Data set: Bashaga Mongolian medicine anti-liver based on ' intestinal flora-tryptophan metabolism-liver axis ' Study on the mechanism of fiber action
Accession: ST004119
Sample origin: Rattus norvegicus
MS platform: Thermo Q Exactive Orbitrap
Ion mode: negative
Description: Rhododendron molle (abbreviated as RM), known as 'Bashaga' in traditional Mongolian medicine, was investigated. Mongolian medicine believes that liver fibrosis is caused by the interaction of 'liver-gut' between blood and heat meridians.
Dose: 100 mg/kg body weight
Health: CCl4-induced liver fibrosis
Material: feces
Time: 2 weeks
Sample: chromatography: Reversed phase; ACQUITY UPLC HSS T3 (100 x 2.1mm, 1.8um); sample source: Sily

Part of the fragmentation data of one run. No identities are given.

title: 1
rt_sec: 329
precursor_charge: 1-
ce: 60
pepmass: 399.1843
#mass|rel. int.
174.0637|6
95.9509|12
80.9637|14
79.9558|100
$$$$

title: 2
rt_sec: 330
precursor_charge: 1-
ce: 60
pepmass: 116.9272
#mass|rel. int.
116.9272|18
100.9244|11
99.9243|100
51.0030|2
$$$$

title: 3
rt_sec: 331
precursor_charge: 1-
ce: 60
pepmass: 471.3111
#mass|rel. int.
351.0804|22
244.8112|22
171.9780|29
160.9775|26
145.0815|22
96.9586|41
62.9028|17
61.9867|100
$$$$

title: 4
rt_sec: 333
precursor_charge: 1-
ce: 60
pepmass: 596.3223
#mass|rel. int.
529.2134|9
344.7276|7
314.3291|8
188.0345|11
162.0547|16
160.0396|100
132.0439|49
131.0367|15
104.0490|11
62.9601|6
61.9868|13
61.0123|7
53.0628|6
$$$$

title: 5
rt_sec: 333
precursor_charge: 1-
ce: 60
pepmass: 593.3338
#mass|rel. int.
521.0862|78
425.2875|69
359.6752|90
311.8215|72
61.9868|100
59.0123|67
$$$$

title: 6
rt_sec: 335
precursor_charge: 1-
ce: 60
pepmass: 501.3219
#mass|rel. int.
501.3197|22
382.4056|21
96.9585|31
61.9868|100
$$$$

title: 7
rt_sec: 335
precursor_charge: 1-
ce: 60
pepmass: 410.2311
#mass|rel. int.
307.8475|11
220.9529|8
111.4837|9
92.3422|36
86.6694|7
78.9575|100
72.5417|7
55.7091|6
$$$$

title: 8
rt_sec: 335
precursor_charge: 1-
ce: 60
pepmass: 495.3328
#mass|rel. int.
110.1273|55
96.9584|85
91.0735|52
79.9559|64
78.9574|100
56.9291|44
54.0571|46
$$$$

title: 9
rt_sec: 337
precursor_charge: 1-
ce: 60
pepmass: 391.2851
#mass|rel. int.
391.2838|100
233.1739|7
128.9715|6
96.9584|31
80.9633|11
79.9559|9
67.9825|6
58.0656|6
$$$$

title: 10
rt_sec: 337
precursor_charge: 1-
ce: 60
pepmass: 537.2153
#mass|rel. int.
445.2060|22
391.2847|100
96.9586|100
79.9558|71
61.9867|87
57.0330|20
$$$$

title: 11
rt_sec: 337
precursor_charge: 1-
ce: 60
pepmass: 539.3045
#mass|rel. int.
539.3048|3
96.9586|100
95.9506|7
83.0486|4
80.9637|3
79.9558|30
61.9868|12
$$$$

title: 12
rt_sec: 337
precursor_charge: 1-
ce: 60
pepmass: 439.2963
#mass|rel. int.
392.2889|100
369.2468|74
357.3700|66
293.0437|65
287.2013|63
110.1256|61
$$$$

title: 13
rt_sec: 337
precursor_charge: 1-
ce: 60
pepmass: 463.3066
#mass|rel. int.
218.9350|84
168.9986|78
161.0494|85
114.8774|74
105.8891|78
61.9869|100
$$$$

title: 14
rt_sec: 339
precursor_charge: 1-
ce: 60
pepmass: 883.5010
#mass|rel. int.
682.1649|27
445.2047|100
436.8107|31
391.2820|42
356.0915|27
192.1087|24
150.9789|23
103.9190|36
$$$$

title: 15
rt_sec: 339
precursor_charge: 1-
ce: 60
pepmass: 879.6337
#mass|rel. int.
532.9017|97
521.1611|94
510.7555|100
456.0751|81
212.9839|83
127.0512|76
84.0828|64
$$$$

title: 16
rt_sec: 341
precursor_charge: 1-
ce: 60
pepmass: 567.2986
#mass|rel. int.
567.2991|2
96.9586|100
95.9507|5
80.9635|5
79.9558|27
61.9868|3
$$$$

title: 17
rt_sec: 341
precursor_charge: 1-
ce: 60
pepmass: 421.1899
#mass|rel. int.
302.8709|3
300.3637|2
247.8583|2
138.0586|2
96.9583|9
94.9689|2
80.9636|100
79.9559|5
$$$$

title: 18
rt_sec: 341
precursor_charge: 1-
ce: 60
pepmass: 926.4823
#mass|rel. int.
495.4495|100
121.8375|87
120.1519|82
71.0260|68
$$$$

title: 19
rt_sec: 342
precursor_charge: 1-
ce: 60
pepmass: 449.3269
#mass|rel. int.
394.6729|45
96.9587|100
79.9558|55
72.0133|41
58.9697|36
$$$$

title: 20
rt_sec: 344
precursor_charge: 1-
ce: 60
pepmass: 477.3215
#mass|rel. int.
429.9996|9
382.3224|9
255.8681|10
225.2463|9
207.2351|10
203.8862|8
167.7956|10
96.9585|12
79.9557|37
67.9366|8
61.9869|100
53.0018|6
$$$$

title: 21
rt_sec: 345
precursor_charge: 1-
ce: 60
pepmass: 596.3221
#mass|rel. int.
279.8216|16
201.0046|16
160.0391|100
132.0442|71
131.0364|21
125.1569|13
120.1478|14
106.9100|13
96.0803|13
61.9869|20
59.0123|26
54.0544|13
$$$$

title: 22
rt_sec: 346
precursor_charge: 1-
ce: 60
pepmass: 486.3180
#mass|rel. int.
61.9869|100
$$$$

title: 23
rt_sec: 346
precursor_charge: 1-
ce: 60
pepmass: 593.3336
#mass|rel. int.
520.1463|56
257.0571|60
131.9918|56
99.8906|55
96.0801|57
95.0362|81
61.9870|100
59.0122|89
$$$$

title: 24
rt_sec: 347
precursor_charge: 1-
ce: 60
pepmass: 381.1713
#mass|rel. int.
96.9586|3
80.9636|20
79.9558|100
73.0973|3
$$$$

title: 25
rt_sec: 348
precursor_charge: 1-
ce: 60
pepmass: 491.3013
#mass|rel. int.
474.1360|26
404.0376|28
261.7212|24
108.9109|22
100.8872|24
61.9870|100
$$$$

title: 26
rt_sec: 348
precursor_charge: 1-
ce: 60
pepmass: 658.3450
#mass|rel. int.
61.9869|100
$$$$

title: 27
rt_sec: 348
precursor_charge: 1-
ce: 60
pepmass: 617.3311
#mass|rel. int.
449.5233|59
389.3112|62
200.0968|57
120.0804|97
106.0652|87
103.9709|67
61.9869|100
$$$$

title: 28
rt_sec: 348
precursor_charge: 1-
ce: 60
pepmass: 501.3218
#mass|rel. int.
202.6226|22
141.9007|21
92.3444|63
92.3394|26
69.5880|17
62.6750|17
61.9868|100
$$$$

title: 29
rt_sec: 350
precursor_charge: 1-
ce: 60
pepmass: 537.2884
#mass|rel. int.
537.2869|2
96.9586|100
95.9507|17
80.9637|3
79.9559|40
61.9867|5
59.0122|2
$$$$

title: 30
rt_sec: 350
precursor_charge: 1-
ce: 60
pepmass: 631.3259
#mass|rel. int.
134.0966|100
106.0403|61
61.9869|70
59.0123|91
$$$$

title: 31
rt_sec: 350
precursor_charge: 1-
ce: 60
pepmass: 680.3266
#mass|rel. int.
174.2479|5
128.9375|5
92.3451|21
92.3390|11
77.1059|5
72.6815|5
63.8230|5
61.9869|100
57.4301|5
$$$$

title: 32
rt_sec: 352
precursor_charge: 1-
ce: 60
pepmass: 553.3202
#mass|rel. int.
280.7176|5
223.9343|4
182.1217|4
162.8387|4
113.9284|4
96.9586|100
80.9639|5
79.9558|23
74.9865|3
61.9867|22
$$$$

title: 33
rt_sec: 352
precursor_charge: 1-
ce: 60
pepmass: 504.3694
#mass|rel. int.
274.8209|40
130.0861|95
99.0522|36
61.9868|100
53.9561|30
53.9532|34
$$$$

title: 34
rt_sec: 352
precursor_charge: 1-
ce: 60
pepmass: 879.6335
#mass|rel. int.
729.2259|17
693.0958|20
310.5835|14
202.5182|15
182.7271|16
117.4953|15
107.7238|16
92.3402|100
87.6798|14
79.5187|13
73.7426|15
67.3123|12
65.1763|13
$$$$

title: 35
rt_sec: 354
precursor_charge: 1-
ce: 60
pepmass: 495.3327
#mass|rel. int.
410.9634|48
182.8639|54
157.9148|53
107.9058|47
79.9556|47
78.9574|100
56.8986|41
$$$$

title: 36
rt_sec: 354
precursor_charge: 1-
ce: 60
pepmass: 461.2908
#mass|rel. int.
225.8134|17
207.9039|18
189.9852|20
146.1709|16
61.9867|100
$$$$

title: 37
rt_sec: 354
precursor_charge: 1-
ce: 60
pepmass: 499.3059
#mass|rel. int.
453.9102|25
305.6954|19
263.0904|22
245.8747|19
82.9594|19
80.9636|45
79.9559|39
61.9868|100
$$$$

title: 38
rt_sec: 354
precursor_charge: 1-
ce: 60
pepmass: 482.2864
#mass|rel. int.
416.9146|5
160.9668|4
98.0303|4
86.0103|3
82.8821|3
64.9688|3
61.9869|100
$$$$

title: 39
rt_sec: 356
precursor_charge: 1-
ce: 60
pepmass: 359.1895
#mass|rel. int.
79.9558|100
$$$$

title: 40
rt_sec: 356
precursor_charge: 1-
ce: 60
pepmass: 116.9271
#mass|rel. int.
116.9273|13
100.9243|6
99.9244|100
99.2252|3
86.5683|3
70.5308|2
55.5368|2
$$$$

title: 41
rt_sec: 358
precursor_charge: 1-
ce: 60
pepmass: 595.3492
#mass|rel. int.
259.1826|15
134.0961|78
124.0757|23
106.0647|20
97.8780|14
96.0801|19
94.0649|21
76.9370|14
67.0871|12
61.9870|13
59.0123|100
$$$$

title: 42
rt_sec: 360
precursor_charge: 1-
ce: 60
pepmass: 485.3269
#mass|rel. int.
485.3256|16
213.1258|12
184.2281|13
98.9567|13
72.9424|11
61.9868|100
51.9916|12
$$$$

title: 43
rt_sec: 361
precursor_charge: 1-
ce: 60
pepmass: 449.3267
#mass|rel. int.
302.6170|26
251.4341|24
156.9863|23
99.2937|20
92.3414|100
91.7766|23
88.3483|23
86.2902|20
76.9731|20
65.3529|18
65.3494|19
63.4510|21
57.0333|23
$$$$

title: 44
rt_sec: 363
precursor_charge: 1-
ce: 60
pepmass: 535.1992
#mass|rel. int.
241.2000|22
240.2651|24
161.9397|21
96.9585|29
61.9867|100
$$$$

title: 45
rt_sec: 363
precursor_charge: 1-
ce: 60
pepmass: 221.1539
#mass|rel. int.
187.1733|94
142.8599|100
60.0919|72
51.9858|71
$$$$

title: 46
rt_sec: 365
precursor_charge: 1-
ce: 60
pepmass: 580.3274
#mass|rel. int.
569.1941|8
162.0537|8
146.0586|8
144.0439|28
116.0492|100
88.0377|7
64.9830|7
61.9869|7
$$$$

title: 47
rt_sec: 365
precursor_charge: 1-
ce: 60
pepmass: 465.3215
#mass|rel. int.
316.6255|29
261.8647|28
192.9392|26
110.2666|29
97.4005|24
92.3457|40
92.3403|100
91.3469|25
86.6686|27
84.1590|25
70.5732|30
58.7776|25
54.2876|24
$$$$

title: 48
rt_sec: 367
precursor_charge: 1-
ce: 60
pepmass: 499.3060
#mass|rel. int.
499.3062|99
417.7607|85
377.2823|100
223.2514|81
114.1001|90
61.9868|100
$$$$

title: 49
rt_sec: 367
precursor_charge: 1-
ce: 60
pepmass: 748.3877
#mass|rel. int.
438.0789|3
307.9832|3
266.2637|3
149.9062|3
78.9575|100
76.9313|3
$$$$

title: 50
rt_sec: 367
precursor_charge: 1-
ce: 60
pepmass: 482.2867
#mass|rel. int.
428.0790|2
61.9869|100
$$$$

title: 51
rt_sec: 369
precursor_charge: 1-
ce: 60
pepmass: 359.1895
#mass|rel. int.
171.9495|3
79.9939|3
79.9559|100
66.0997|3
$$$$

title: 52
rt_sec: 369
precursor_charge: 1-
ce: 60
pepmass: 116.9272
#mass|rel. int.
116.9267|14
100.9241|8
99.9243|100
$$$$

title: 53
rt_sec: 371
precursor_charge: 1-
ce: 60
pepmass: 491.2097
#mass|rel. int.
291.7400|89
138.1117|75
103.9191|77
94.9307|67
61.9868|100
$$$$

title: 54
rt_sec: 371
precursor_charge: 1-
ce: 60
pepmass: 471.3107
#mass|rel. int.
463.0722|88
408.2431|78
215.1313|100
143.9728|95
96.9587|87
79.9968|80
$$$$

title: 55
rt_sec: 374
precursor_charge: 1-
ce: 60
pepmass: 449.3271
#mass|rel. int.
338.2723|88
179.9415|82
135.9679|100
111.1024|86
$$$$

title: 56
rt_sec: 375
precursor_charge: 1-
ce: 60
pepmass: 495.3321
#mass|rel. int.
230.1792|4
124.9984|4
96.9586|7
80.9637|100
79.9559|6
78.9575|44
$$$$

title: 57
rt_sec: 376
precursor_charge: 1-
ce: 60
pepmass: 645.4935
#mass|rel. int.
521.0962|20
357.9235|23
340.5423|20
207.5433|19
144.4406|18
127.4286|18
113.7409|17
112.5568|18
92.3420|100
79.6555|17
78.3616|20
71.6929|21
$$$$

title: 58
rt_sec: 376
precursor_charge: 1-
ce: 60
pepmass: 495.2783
#mass|rel. int.
481.8237|5
448.3721|5
240.8460|5
190.0891|4
96.9587|26
80.9636|100
78.9575|57
$$$$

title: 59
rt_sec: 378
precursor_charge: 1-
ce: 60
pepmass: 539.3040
#mass|rel. int.
398.7267|10
385.8027|12
379.4280|11
358.0680|10
319.9586|14
228.0693|11
163.0474|10
105.0828|11
96.9586|90
79.9559|100
61.9867|50
$$$$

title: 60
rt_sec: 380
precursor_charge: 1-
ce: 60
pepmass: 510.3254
#mass|rel. int.
491.1752|26
137.1447|23
121.0319|22
78.9573|46
61.9868|100
54.9844|18
$$$$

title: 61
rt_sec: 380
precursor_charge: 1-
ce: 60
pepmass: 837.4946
#mass|rel. int.
736.1891|83
554.5127|74
551.4887|73
521.0725|100
507.7853|70
444.9349|70
209.1856|65
99.0259|64
$$$$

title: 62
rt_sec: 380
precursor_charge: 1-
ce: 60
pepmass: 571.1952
#mass|rel. int.
549.4195|11
387.3767|10
372.3433|11
275.1975|9
225.8495|11
208.8881|14
206.1231|11
160.8602|10
130.9980|9
61.9869|100
$$$$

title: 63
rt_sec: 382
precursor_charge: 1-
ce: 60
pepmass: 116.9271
#mass|rel. int.
116.9270|16
100.9247|10
99.9243|100
$$$$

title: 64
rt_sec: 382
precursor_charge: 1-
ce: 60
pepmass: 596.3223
#mass|rel. int.
464.8465|22
162.0558|26
160.0390|100
134.0505|26
93.0629|21
77.0013|18
75.9275|21
61.9870|25
58.0426|19
$$$$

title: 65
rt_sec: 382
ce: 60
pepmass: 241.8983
#mass|rel. int.
103.9188|100
61.9869|18
$$$$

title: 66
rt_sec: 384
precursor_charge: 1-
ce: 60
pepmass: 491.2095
#mass|rel. int.
245.0320|68
116.0896|64
103.0692|75
94.9370|68
93.1080|63
61.9869|100
$$$$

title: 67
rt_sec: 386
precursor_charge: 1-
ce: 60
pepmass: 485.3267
#mass|rel. int.
485.3263|100
393.7602|24
377.2867|32
253.7631|21
209.0423|19
140.9409|21
61.9867|19
$$$$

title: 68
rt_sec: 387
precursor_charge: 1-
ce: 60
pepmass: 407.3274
#mass|rel. int.
145.0961|29
122.9343|25
103.8811|28
87.0285|27
80.9637|100
79.9553|32
51.0341|25
$$$$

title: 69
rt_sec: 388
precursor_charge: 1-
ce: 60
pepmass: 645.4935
#mass|rel. int.
584.5853|44
576.6629|54
428.7668|46
352.3167|42
266.9854|47
61.9869|100
$$$$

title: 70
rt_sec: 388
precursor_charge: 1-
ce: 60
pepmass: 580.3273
#mass|rel. int.
520.9924|5
358.4368|5
160.1650|6
146.0599|7
144.0440|49
131.0361|10
116.0490|100
$$$$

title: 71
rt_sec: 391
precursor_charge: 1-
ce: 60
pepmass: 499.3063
#mass|rel. int.
470.3203|78
458.9714|61
129.0781|70
96.9587|100
79.9560|99
$$$$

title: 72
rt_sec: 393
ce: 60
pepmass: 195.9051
#mass|rel. int.
160.8408|16
104.9192|2
103.9188|100
61.9869|20
$$$$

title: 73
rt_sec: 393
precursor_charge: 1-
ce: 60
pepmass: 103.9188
#mass|rel. int.
103.9188|100
87.9240|75
75.3805|46
74.7043|40
62.3511|35
61.7315|33
57.0502|37
53.7485|32
50.6785|35
$$$$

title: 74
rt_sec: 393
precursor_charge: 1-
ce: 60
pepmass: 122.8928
#mass|rel. int.
87.2492|100
$$$$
